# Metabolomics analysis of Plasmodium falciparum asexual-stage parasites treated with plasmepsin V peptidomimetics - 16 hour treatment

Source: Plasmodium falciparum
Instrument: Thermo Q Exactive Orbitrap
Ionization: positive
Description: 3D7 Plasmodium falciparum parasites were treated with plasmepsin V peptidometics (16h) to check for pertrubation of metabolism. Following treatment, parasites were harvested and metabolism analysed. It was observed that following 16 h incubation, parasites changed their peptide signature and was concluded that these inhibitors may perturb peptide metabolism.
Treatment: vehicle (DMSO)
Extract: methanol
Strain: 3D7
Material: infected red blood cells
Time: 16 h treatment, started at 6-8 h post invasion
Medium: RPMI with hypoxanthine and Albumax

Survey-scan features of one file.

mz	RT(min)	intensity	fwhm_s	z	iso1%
644.408	4.04	4.4e5	13	-	-
627.595	4.04	4.4e5	9	-	-
670.978	4.04	4.3e5	22	-	-
710.224	4.04	4.2e5	21	-	-
720.451	4.04	3.6e5	6	-	-
724.785	4.04	3.2e5	6	-	-
748.624	4.04	3.1e5	6	-	-
658.715	4.06	6.9e5	15	-	-
667.221	4.06	6.4e5	16	2	94
618.991	4.06	6.4e5	12	-	-
698.340	4.06	4.9e5	15	-	-
645.107	4.06	4.6e5	6	-	-
675.925	4.06	4.5e5	15	-	-
690.322	4.06	3.8e5	8	-	-
623.394	4.06	3.7e5	12	-	-
628.489	4.06	3.7e5	10	-	-
739.688	4.06	3.7e5	10	-	-
645.806	4.06	3.7e5	6	-	-
641.005	4.07	7.7e5	11	-	-
700.216	4.07	6.3e5	8	-	-
667.420	4.07	6.1e5	8	2	41
680.874	4.07	4.7e5	23	-	-
656.191	4.07	4.3e5	17	-	-
752.472	4.07	4.2e5	6	-	-
620.392	4.07	4.1e5	13	-	-
645.704	4.07	4.1e5	12	-	-
769.480	4.07	4.0e5	4	-	-
705.109	4.07	3.9e5	9	-	-
813.380	4.07	3.1e5	6	-	-
785.652	4.09	8.8e5	52	-	-
654.413	4.09	8.3e5	10	-	-
671.822	4.09	7.8e5	6	-	-
648.409	4.09	7.3e5	6	-	-
656.305	4.09	7.3e5	11	-	-
715.004	4.09	7.1e5	4	-	-
663.117	4.09	5.7e5	14	-	-
641.301	4.09	5.6e5	6	-	-
668.419	4.09	5.5e5	6	-	-
693.835	4.09	5.1e5	11	-	-
632.496	4.09	5.1e5	10	-	-
650.108	4.09	5.0e5	17	-	-
763.479	4.09	4.4e5	6	-	-
90.409	4.09	4.2e5	44	-	-
651.522	4.09	4.1e5	11	-	-
646.741	4.09	4.1e5	12	-	-
698.535	4.09	3.9e5	16	-	-
668.512	4.09	3.4e5	13	-	-
650.307	4.09	3.3e5	10	-	-
632.099	4.10	9.5e5	6	-	-
729.590	4.10	7.8e5	27	-	-
685.428	4.10	7.7e5	8	3	71
632.397	4.10	7.6e5	10	-	-
685.131	4.10	7.2e5	17	-	-
685.032	4.10	5.8e5	10	-	-
645.607	4.10	5.4e5	6	-	-
693.635	4.10	5.4e5	13	-	-
663.217	4.10	5.0e5	17	-	-
705.221	4.10	4.9e5	15	-	-
710.111	4.10	4.7e5	16	-	-
627.897	4.10	4.4e5	8	-	-
689.433	4.10	4.4e5	13	-	-
690.434	4.10	4.4e5	10	-	-
729.457	4.10	4.2e5	6	3	156
698.136	4.10	3.8e5	8	-	-
785.738	4.10	3.8e5	9	-	-
645.305	4.12	7.5e5	8	-	-
672.023	4.12	6.9e5	6	-	-
675.757	4.12	6.2e5	9	-	-
671.722	4.12	6.0e5	8	-	-
732.609	4.12	5.7e5	36	-	-
695.548	4.12	5.1e5	22	-	-
672.422	4.12	4.5e5	12	-	-
764.033	4.12	4.3e5	9	-	-
705.333	4.12	3.8e5	9	-	-
648.318	4.12	3.7e5	6	-	-
654.112	4.13	1.2e6	11	-	-
667.120	4.13	8.6e5	15	-	-
645.207	4.13	6.4e5	12	-	-
658.415	4.13	6.0e5	21	-	-
662.817	4.13	5.8e5	6	-	-
710.002	4.13	4.9e5	7	-	-
653.912	4.13	4.8e5	14	-	-
706.590	4.13	4.8e5	17	-	-
620.484	4.13	4.6e5	7	-	-
707.540	4.13	4.6e5	29	-	-
818.636	4.13	4.5e5	8	-	-
719.451	4.13	4.3e5	7	3	106
661.084	4.13	4.2e5	7	3	94
664.601	4.13	3.8e5	15	-	-
780.112	4.13	3.5e5	16	-	-
644.499	4.13	3.4e5	10	-	-
623.095	4.13	3.3e5	10	-	-
636.402	4.15	9.8e5	17	-	-
690.553	4.15	8.3e5	18	-	-
662.918	4.15	7.5e5	8	-	-
690.766	4.15	6.8e5	14	-	-
768.593	4.15	4.4e5	9	-	-
640.404	4.15	4.3e5	9	-	-
650.207	4.15	4.3e5	17	-	-
665.974	4.15	4.1e5	5	-	-
